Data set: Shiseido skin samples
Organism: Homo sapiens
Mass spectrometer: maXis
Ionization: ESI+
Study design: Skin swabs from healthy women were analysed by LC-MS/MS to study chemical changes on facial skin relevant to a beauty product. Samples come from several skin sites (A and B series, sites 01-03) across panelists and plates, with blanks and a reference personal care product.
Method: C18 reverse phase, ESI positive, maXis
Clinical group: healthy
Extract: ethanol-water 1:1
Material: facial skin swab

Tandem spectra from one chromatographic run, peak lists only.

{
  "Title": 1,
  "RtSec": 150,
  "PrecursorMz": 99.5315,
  "peaks": {"97.0296": 1000,"79.0141": 470,"99.5347": 281}
}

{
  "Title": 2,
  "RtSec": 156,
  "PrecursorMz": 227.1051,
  "peaks": {"227.1044": 1000,"205.0908": 222,"183.0764": 96,"161.0630": 91,"207.0562": 33,"189.0455": 28,"139.0528": 13,"208.0586": 11,"181.0392": 11,"208.9623": 11,"119.0051": 10,"145.0141": 10,"97.0955": 9,"214.1010": 8,"174.0751": 8,"148.0523": 8,"152.0578": 8,"225.0732": 8}
}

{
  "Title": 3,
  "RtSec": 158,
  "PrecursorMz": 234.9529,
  "peaks": {"234.9559": 1000,"223.9613": 244,"173.0075": 188,"216.9414": 188,"217.9377": 186,"171.9314": 184,"175.9290": 152,"219.0591": 152,"211.0963": 146,"185.0125": 141,"194.9575": 139,"137.0391": 121,"208.9242": 107,"198.9296": 99,"218.9647": 97,"217.0222": 55,"200.9427": 39}
}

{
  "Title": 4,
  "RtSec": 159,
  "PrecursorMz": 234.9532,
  "peaks": {"234.9500": 1000,"182.9345": 97,"157.9328": 89,"198.9296": 86,"217.9474": 75,"223.9549": 72,"198.9457": 64,"219.0618": 63,"217.0653": 61,"215.0530": 60,"189.0396": 57,"180.9191": 54,"216.9404": 27,"229.9922": 15}
}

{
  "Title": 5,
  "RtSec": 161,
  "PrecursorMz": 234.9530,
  "peaks": {"234.9515": 1000,"198.9432": 101,"216.9437": 82,"200.9478": 76,"184.9411": 74,"217.9447": 67,"218.9594": 65,"159.0855": 65,"232.9516": 62,"199.9158": 56,"181.0526": 53,"207.0478": 53,"217.1156": 53,"185.9827": 49,"84.9614": 45,"219.0547": 43,"97.0993": 38,"228.9636": 35}
}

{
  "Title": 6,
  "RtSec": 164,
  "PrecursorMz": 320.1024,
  "peaks": {"320.1022": 1000,"318.1732": 227,"193.0842": 219,"301.0548": 180,"181.0858": 177,"228.0588": 167,"298.9227": 163,"261.9306": 159,"298.1310": 157,"230.0685": 151,"249.1073": 149,"159.0894": 141,"187.9088": 139,"203.0300": 137,"188.0954": 129,"195.9252": 129,"204.8753": 125,"215.0655": 117}
}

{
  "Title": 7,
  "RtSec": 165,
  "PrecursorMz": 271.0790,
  "peaks": {"271.0782": 1000,"234.9496": 174,"252.9674": 111,"235.9538": 56,"216.9403": 40,"176.8982": 37,"198.9272": 37,"203.9179": 36,"253.9541": 33,"233.0688": 29,"132.0802": 28,"239.9348": 26,"253.9253": 26,"85.0254": 26,"173.1342": 25,"211.0690": 24,"191.9613": 23,"249.9423": 22}
}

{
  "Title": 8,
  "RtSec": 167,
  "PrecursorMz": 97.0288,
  "peaks": {"78.9969": 1000}
}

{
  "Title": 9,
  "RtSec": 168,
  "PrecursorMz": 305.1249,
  "peaks": {"282.1227": 1000,"277.0986": 323,"207.0521": 236,"189.0443": 155,"251.0751": 137,"303.1231": 122,"233.0670": 105,"278.1014": 102,"266.0763": 80,"249.9072": 72,"289.0723": 70,"287.9925": 69,"242.9128": 60,"294.0646": 54,"292.8976": 54,"167.0719": 52,"303.1813": 51,"244.1864": 50}
}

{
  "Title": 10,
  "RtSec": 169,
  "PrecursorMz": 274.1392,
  "peaks": {"234.9440": 1000,"198.9314": 735,"251.0144": 729,"257.1367": 671,"254.9637": 653,"205.9162": 618,"197.0401": 606,"252.9099": 594,"233.9022": 588,"204.9484": 571,"192.9038": 565,"256.1385": 547,"218.8929": 529,"243.9137": 506,"257.9652": 500,"265.9051": 488,"265.0940": 471,"256.9211": 465}
}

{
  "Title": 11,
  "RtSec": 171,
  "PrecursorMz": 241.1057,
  "peaks": {"241.1046": 1000,"231.0686": 86,"157.9222": 67,"232.9409": 64,"179.0665": 57,"185.9052": 54,"200.9268": 44,"89.0725": 41,"230.9434": 41,"212.9087": 19}
}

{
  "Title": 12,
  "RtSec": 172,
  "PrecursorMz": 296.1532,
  "peaks": {"296.1516": 1000,"294.1476": 142,"198.0921": 14,"286.1504": 13,"133.0842": 13,"272.1297": 13,"193.0668": 13,"251.1185": 12,"229.9425": 12,"120.0446": 11,"179.1500": 11,"235.0872": 11,"139.0218": 11,"264.1251": 10,"137.0244": 9,"110.0405": 9,"176.0889": 9,"273.1348": 8}
}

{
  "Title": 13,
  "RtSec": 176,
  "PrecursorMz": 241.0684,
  "peaks": {"241.0721": 1000,"181.0465": 270,"146.9155": 265,"230.9386": 263,"164.9279": 257,"156.9216": 250,"166.9336": 244,"193.9507": 217,"191.9391": 208,"139.0653": 196,"99.0451": 187,"207.0566": 124,"199.0605": 114,"179.9301": 95,"221.9183": 53,"182.0475": 46,"206.8179": 25}
}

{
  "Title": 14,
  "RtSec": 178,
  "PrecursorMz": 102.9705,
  "peaks": {"84.9596": 1000}
}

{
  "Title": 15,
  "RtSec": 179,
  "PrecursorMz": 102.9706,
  "peaks": {"84.9612": 1000,"97.5305": 189,"90.5284": 158,"88.5241": 156,"92.1009": 58}
}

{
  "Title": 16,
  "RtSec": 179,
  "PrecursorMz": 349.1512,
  "peaks": {"347.1713": 1000,"133.0850": 870,"326.1479": 866,"289.1237": 488,"323.3862": 478,"189.0435": 450,"195.0667": 426,"327.1871": 416,"339.3923": 381,"261.8292": 368,"291.8889": 358,"269.9171": 350,"202.1031": 327,"307.1854": 327,"131.0686": 306,"89.0596": 292,"236.8687": 285,"296.8746": 278}
}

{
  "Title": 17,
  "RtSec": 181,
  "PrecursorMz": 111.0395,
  "peaks": {"88.0236": 1000,"99.0131": 445,"97.0300": 355,"91.0278": 342,"108.0162": 155,"90.9640": 69,"100.8867": 69}
}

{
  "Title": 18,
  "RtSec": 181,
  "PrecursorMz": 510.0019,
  "peaks": {"498.4897": 1000,"507.4939": 903,"95.0089": 781,"508.0002": 770,"437.4146": 543,"452.1702": 543,"451.1727": 442,"451.4850": 439,"247.9434": 432,"481.8295": 428,"333.3762": 421,"233.9150": 417,"422.8184": 399,"197.0528": 385,"198.1301": 363,"228.9106": 360,"466.1550": 353,"507.8136": 353}
}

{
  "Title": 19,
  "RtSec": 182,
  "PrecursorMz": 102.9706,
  "peaks": {"84.9577": 1000,"88.0247": 375,"102.9706": 257,"86.9616": 111}
}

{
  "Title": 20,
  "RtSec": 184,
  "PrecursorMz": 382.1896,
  "peaks": {"382.1899": 1000,"252.8677": 52,"364.9122": 47,"380.1879": 44,"252.1288": 42,"337.8757": 36,"133.0857": 35,"374.1261": 35,"308.9063": 35,"178.1157": 31,"111.0591": 30,"372.1967": 30,"341.8663": 28,"266.8517": 27,"364.8654": 27,"153.0562": 26,"348.9131": 26,"322.3904": 25}
}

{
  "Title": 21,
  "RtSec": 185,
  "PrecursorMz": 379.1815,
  "peaks": {"379.1848": 1000,"310.0930": 426,"196.0804": 277,"372.1902": 230,"375.2037": 226,"220.8182": 222,"112.0473": 219,"297.8466": 217,"377.1422": 217,"349.0574": 215,"328.0963": 211,"357.1687": 211,"357.6737": 205,"247.1581": 202,"314.8901": 196,"246.8787": 188,"89.0615": 186,"311.0899": 185}
}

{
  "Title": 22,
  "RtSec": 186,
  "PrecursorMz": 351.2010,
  "peaks": {"133.0859": 1000,"89.0606": 735,"177.1115": 476,"166.0899": 274,"283.1776": 182,"310.0859": 149,"210.1150": 141,"188.1018": 140,"351.2014": 139,"144.0778": 124,"90.0631": 114,"221.1395": 98,"284.1756": 90,"232.1289": 71,"175.0972": 60,"331.1767": 58,"287.1406": 54,"309.1901": 53}
}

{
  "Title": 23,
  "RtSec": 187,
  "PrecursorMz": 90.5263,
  "peaks": {"88.0244": 1000,"79.0289": 275}
}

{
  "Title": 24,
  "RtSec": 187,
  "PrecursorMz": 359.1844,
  "peaks": {"359.1823": 1000,"218.1021": 94,"337.1667": 79,"89.0610": 71,"233.0682": 53,"173.0783": 50,"227.1844": 50,"351.7066": 49,"277.0928": 47,"86.0962": 44,"253.9137": 44,"331.2211": 44,"251.0802": 42,"348.8757": 41,"346.2133": 38,"284.1350": 36,"89.0872": 36,"135.0822": 36}
}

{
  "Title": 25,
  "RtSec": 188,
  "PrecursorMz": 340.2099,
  "peaks": {"133.0855": 1000,"89.0588": 420,"181.0459": 386,"166.0328": 369,"255.8962": 328,"331.2126": 311,"312.9277": 304,"236.2061": 290,"319.0871": 280,"336.4107": 280,"338.1425": 276,"294.9011": 270,"284.8832": 256,"281.0940": 252,"287.0031": 249,"275.8731": 239,"333.9391": 239,"206.8806": 235}
}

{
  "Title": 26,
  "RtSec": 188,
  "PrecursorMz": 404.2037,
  "peaks": {"404.2023": 1000,"402.1965": 59,"388.8917": 46,"99.0428": 39,"402.7020": 39,"338.9077": 34,"368.8817": 33,"287.1539": 30,"356.8588": 29,"190.0447": 28,"233.1309": 28,"362.1990": 28,"386.8787": 27,"379.6987": 26,"89.0597": 26,"308.9091": 25,"294.8266": 25,"374.9048": 24}
}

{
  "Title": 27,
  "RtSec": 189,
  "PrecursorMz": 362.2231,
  "peaks": {"133.0855": 1000,"89.0596": 664,"177.1123": 451,"283.1739": 181,"221.1375": 159,"155.0988": 143,"199.1219": 93,"134.0902": 81,"102.0666": 68,"146.0906": 53,"239.1482": 42,"265.1621": 39,"124.0809": 37,"175.0987": 36,"178.1136": 34,"107.0709": 33,"327.1994": 33,"362.2182": 33}
}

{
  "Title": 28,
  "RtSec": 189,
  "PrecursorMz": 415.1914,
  "peaks": {"392.1862": 1000,"392.6887": 299,"277.0960": 172,"251.0807": 163,"393.1898": 130,"233.0689": 121,"207.0539": 115,"381.1956": 101,"381.6976": 84,"189.0438": 81,"370.1710": 77,"321.1224": 50,"303.1132": 47,"348.1635": 42,"225.0672": 29,"145.0197": 26,"375.1986": 26,"382.1960": 25}
}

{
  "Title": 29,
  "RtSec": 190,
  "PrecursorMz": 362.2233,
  "peaks": {"89.0598": 1000,"133.0862": 830,"177.1111": 559,"221.1375": 157,"155.1048": 58,"283.1749": 53,"327.1986": 51,"239.1464": 49,"102.0667": 48,"175.0966": 47,"131.0683": 44,"164.1018": 44,"134.0860": 42,"243.1540": 41,"338.9150": 41,"318.9013": 40,"87.0412": 38,"274.8426": 38}
}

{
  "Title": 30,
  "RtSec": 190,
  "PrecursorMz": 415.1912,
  "peaks": {"392.1873": 1000,"392.6848": 428,"251.0811": 262,"233.0681": 248,"277.0937": 192,"381.1922": 178,"207.0537": 161,"370.1758": 125,"133.0869": 85,"321.1202": 85,"348.1607": 82,"89.0607": 80,"381.7036": 69,"348.6617": 69,"393.1921": 63,"225.0642": 55,"382.1991": 50,"303.1184": 49}
}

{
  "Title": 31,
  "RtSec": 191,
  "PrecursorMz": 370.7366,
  "peaks": {"133.0872": 1000,"89.0596": 540,"177.1118": 507,"166.0952": 192,"311.8836": 165,"354.8866": 156,"199.1276": 127,"302.8657": 127,"123.1125": 117,"134.0891": 113,"283.1725": 113,"353.7915": 111,"124.0859": 110,"107.0702": 109,"309.2016": 109,"207.0488": 106,"362.4059": 104,"239.1481": 103}
}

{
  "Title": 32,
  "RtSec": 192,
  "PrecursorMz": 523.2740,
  "peaks": {"523.2725": 1000,"520.7640": 284,"520.2624": 221,"521.2700": 120,"507.4987": 97,"498.4902": 62,"392.8390": 57,"370.1741": 54,"512.2990": 54,"133.0848": 53,"440.4900": 51,"349.8997": 51,"521.7711": 50,"484.7104": 46,"299.9869": 46,"449.1686": 46,"437.3731": 45,"384.1161": 43}
}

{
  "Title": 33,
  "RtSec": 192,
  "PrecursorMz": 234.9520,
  "peaks": {"234.9553": 1000,"216.9510": 230,"198.9311": 156,"212.9225": 145,"213.0732": 124,"189.0754": 112,"200.9420": 112,"180.9169": 103,"202.9559": 102,"219.0846": 88,"210.1214": 61,"217.0823": 55,"191.9404": 28}
}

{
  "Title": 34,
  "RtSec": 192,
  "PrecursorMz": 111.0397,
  "peaks": {"97.0288": 1000,"88.0240": 783,"100.0313": 773,"91.0281": 591,"79.0179": 535,"96.0075": 399,"90.9400": 360,"87.0021": 336,"99.0097": 280,"100.0075": 196,"107.9800": 84}
}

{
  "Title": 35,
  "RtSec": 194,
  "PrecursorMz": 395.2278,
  "peaks": {"89.0594": 1000,"133.0863": 590,"177.1109": 542,"283.1725": 181,"221.1388": 161,"232.1367": 94,"217.1003": 89,"243.1561": 86,"327.1994": 82,"175.0891": 69,"88.0500": 66,"283.2126": 66,"195.1191": 64,"366.1885": 64,"348.8873": 60,"343.1514": 59,"117.0912": 57,"188.1051": 54}
}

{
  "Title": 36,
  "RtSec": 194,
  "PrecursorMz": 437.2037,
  "peaks": {"414.2024": 1000,"251.0797": 280,"277.0946": 277,"414.7058": 240,"189.0427": 207,"349.1825": 140,"435.2217": 140,"207.0536": 131,"233.0690": 130,"419.2198": 127,"259.0884": 97,"113.0639": 79,"307.8961": 73,"370.1785": 72,"392.1846": 72,"133.0835": 71,"263.1448": 70,"306.8747": 69}
}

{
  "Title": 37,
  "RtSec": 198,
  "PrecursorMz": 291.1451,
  "peaks": {"291.1438": 1000,"218.1032": 180,"233.0731": 123,"251.0879": 115,"263.9081": 94,"267.9126": 85,"221.9349": 82,"271.9442": 80,"109.0270": 75,"153.0448": 73,"269.9156": 67,"289.1299": 67,"224.8955": 66,"269.8918": 64,"196.9001": 63,"254.9151": 62,"240.1079": 60,"280.9240": 52}
}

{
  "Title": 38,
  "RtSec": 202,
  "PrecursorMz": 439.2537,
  "peaks": {"133.1557": 1000,"320.6548": 919,"188.2014": 844,"161.0806": 756,"431.6537": 731,"280.2257": 725,"275.2005": 706,"330.0679": 700,"219.1983": 694,"356.0282": 688,"387.7150": 688,"261.2676": 675,"410.7386": 675,"333.6964": 669,"435.7943": 625,"219.0605": 612,"387.3752": 612,"401.0265": 612}
}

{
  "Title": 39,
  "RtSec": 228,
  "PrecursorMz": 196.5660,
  "peaks": {"185.0556": 1000,"144.9814": 395,"194.9895": 303,"143.0106": 298,"171.0403": 290,"174.9696": 287,"176.0471": 277,"134.0169": 251,"124.9906": 203,"141.0285": 174,"103.0076": 168,"141.0102": 164,"92.9941": 163,"111.0006": 161,"98.9777": 160,"164.0574": 156,"181.0024": 152,"188.0617": 149}
}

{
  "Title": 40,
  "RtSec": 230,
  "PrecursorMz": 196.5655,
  "peaks": {"185.0641": 1000,"179.0020": 913,"194.9919": 778,"176.9819": 739,"159.9743": 652,"188.0670": 623,"174.9791": 614,"144.0268": 488,"190.9839": 478,"140.9569": 353,"179.0904": 324,"162.9906": 208,"173.0619": 87}
}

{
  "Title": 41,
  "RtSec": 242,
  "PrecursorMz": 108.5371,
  "peaks": {"88.0249": 1000,"79.0168": 515,"89.0238": 483,"90.9519": 417,"98.0200": 260,"97.0218": 250,"100.0334": 250,"97.1001": 164,"95.0097": 69}
}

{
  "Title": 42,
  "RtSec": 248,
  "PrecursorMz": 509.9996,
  "peaks": {"507.4990": 1000,"507.9983": 651,"498.4918": 402,"103.0777": 147,"480.4825": 122,"486.5678": 110,"207.0555": 109,"303.1090": 109,"493.2386": 106,"251.0794": 103,"133.0868": 100,"177.1089": 99,"395.4815": 98,"508.2943": 96,"221.1527": 95,"330.0637": 95,"247.9421": 91,"424.1211": 90}
}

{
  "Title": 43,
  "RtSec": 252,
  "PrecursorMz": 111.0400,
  "peaks": {"99.5306": 1000,"88.0252": 503,"98.5099": 466,"90.5265": 308,"100.0339": 71}
}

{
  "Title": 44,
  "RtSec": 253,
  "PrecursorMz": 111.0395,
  "peaks": {"97.0295": 1000,"88.0233": 973,"99.0121": 450,"100.0331": 449,"79.0158": 396,"91.0271": 185,"97.0803": 183,"87.0028": 159,"102.0339": 154,"90.0082": 132}
}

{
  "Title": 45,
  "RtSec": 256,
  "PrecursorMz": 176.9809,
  "peaks": {"176.9798": 1000,"158.9682": 198,"156.9772": 141,"122.9453": 128,"174.9835": 111,"140.9563": 96,"157.9674": 84,"159.0836": 77}
}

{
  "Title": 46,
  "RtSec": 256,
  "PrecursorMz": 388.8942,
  "peaks": {"388.8908": 1000,"370.8793": 606,"316.8461": 390,"386.8861": 380,"292.9050": 367,"368.8828": 323,"332.8614": 278,"354.8667": 268,"271.9169": 240,"314.8480": 226,"353.8689": 224,"339.8961": 222,"250.0757": 219,"263.8847": 217,"334.2267": 207,"371.3823": 205,"261.8729": 203,"372.8784": 198}
}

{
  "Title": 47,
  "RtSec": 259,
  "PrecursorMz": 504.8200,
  "peaks": {"133.0854": 1000,"103.0740": 949,"147.1028": 819,"498.4908": 733,"117.0903": 540,"89.0605": 527,"219.1009": 382,"504.8228": 377,"474.3369": 364,"478.4622": 364,"470.8106": 359,"242.0504": 354,"173.0972": 346,"178.1114": 341,"460.1197": 328,"431.8000": 326,"330.8965": 311,"371.8758": 311}
}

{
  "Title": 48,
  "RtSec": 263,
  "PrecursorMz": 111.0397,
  "peaks": {"79.0194": 1000,"97.0294": 634,"91.0262": 566,"88.0212": 478}
}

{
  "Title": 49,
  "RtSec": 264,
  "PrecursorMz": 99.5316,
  "peaks": {"88.0235": 1000,"97.0286": 729,"79.0180": 561,"91.0266": 332,"90.0078": 173,"88.0632": 30}
}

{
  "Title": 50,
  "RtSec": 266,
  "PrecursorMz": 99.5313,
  "peaks": {"97.0290": 1000,"88.0228": 786,"79.0166": 314,"87.0035": 111,"91.0275": 106,"87.0217": 104,"82.0249": 96,"80.9917": 83,"96.0103": 21}
}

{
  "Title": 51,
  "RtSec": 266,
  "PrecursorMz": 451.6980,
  "peaks": {"440.1867": 1000,"440.6921": 573,"367.0252": 241,"214.9880": 239,"449.2782": 237,"448.7680": 232,"431.1832": 226,"448.9262": 206,"287.0043": 181,"311.0307": 175,"204.9969": 168,"331.2305": 162,"177.1660": 162,"414.8500": 160,"232.9962": 156,"378.8492": 149,"273.1895": 135,"186.9898": 133}
}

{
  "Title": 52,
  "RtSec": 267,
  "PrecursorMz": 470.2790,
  "peaks": {"470.2784": 1000,"103.0751": 162,"467.7688": 144,"177.1135": 68,"467.2695": 66,"191.1273": 45,"133.0861": 42,"446.8591": 40,"330.8938": 39,"147.0989": 30,"451.2470": 30,"230.1280": 28,"242.0940": 28,"396.1714": 26,"452.1716": 25,"233.0468": 25,"297.1961": 24,"347.3723": 24}
}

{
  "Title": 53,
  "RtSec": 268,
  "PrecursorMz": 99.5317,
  "peaks": {"88.0222": 1000,"97.0282": 684,"79.0153": 137,"89.0239": 100,"87.8949": 95,"78.9974": 80,"80.9926": 51}
}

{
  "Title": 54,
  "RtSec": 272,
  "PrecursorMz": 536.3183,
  "peaks": {"536.3169": 1000,"117.0923": 212,"534.6424": 135,"221.1426": 127,"202.1235": 90,"533.3138": 87,"533.8053": 86,"103.0732": 85,"363.1683": 84,"534.3436": 83,"191.1301": 81,"89.0604": 79,"399.8588": 76,"143.1145": 72,"254.8713": 72,"361.3779": 72,"513.6627": 68,"487.8161": 67}
}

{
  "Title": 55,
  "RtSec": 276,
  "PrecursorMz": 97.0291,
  "peaks": {"79.0009": 1000}
}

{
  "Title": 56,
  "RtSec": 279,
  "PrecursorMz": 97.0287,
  "peaks": {"78.9948": 1000}
}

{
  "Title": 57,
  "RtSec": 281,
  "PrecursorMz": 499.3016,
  "peaks": {"499.2992": 1000,"147.1016": 88,"103.0778": 59,"496.2918": 54,"191.1261": 53,"497.2891": 52,"133.0878": 37,"314.3878": 34,"390.8477": 34,"117.0900": 33,"496.8220": 32,"199.1488": 31,"133.0487": 28,"448.8600": 28,"430.4231": 27,"242.1412": 26,"491.2807": 26,"101.0616": 26}
}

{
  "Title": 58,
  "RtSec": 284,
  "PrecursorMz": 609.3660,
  "peaks": {"609.3625": 1000,"352.2485": 90,"606.3566": 82,"103.0760": 79,"607.3766": 77,"606.8781": 72,"133.0878": 43,"177.1113": 41,"89.0594": 34,"117.0902": 30,"192.0798": 29,"319.1897": 26,"261.1019": 25,"542.8174": 22,"202.1115": 21,"341.1271": 21,"407.2335": 21,"320.1570": 20}
}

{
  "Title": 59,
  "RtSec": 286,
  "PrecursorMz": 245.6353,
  "peaks": {"243.1328": 1000,"234.1245": 743,"232.1232": 440,"225.1213": 422,"222.0103": 337,"240.0206": 312,"203.9979": 235,"223.1224": 218,"160.0044": 210,"205.1076": 197,"216.1127": 171,"241.0249": 169,"234.2660": 167,"152.9522": 157,"237.9797": 150,"233.1254": 144,"188.9838": 131,"222.7429": 128}
}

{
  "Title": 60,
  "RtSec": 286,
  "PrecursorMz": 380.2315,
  "peaks": {"380.2261": 1000,"212.9752": 426,"352.2462": 417,"378.0227": 322,"230.9848": 186,"213.9796": 178,"354.2507": 169,"204.0023": 147,"300.8963": 142,"371.2296": 134,"361.8754": 126,"181.0744": 122,"328.9937": 120,"194.9842": 116,"368.8909": 116,"114.0952": 114,"330.8863": 112,"298.7865": 106}
}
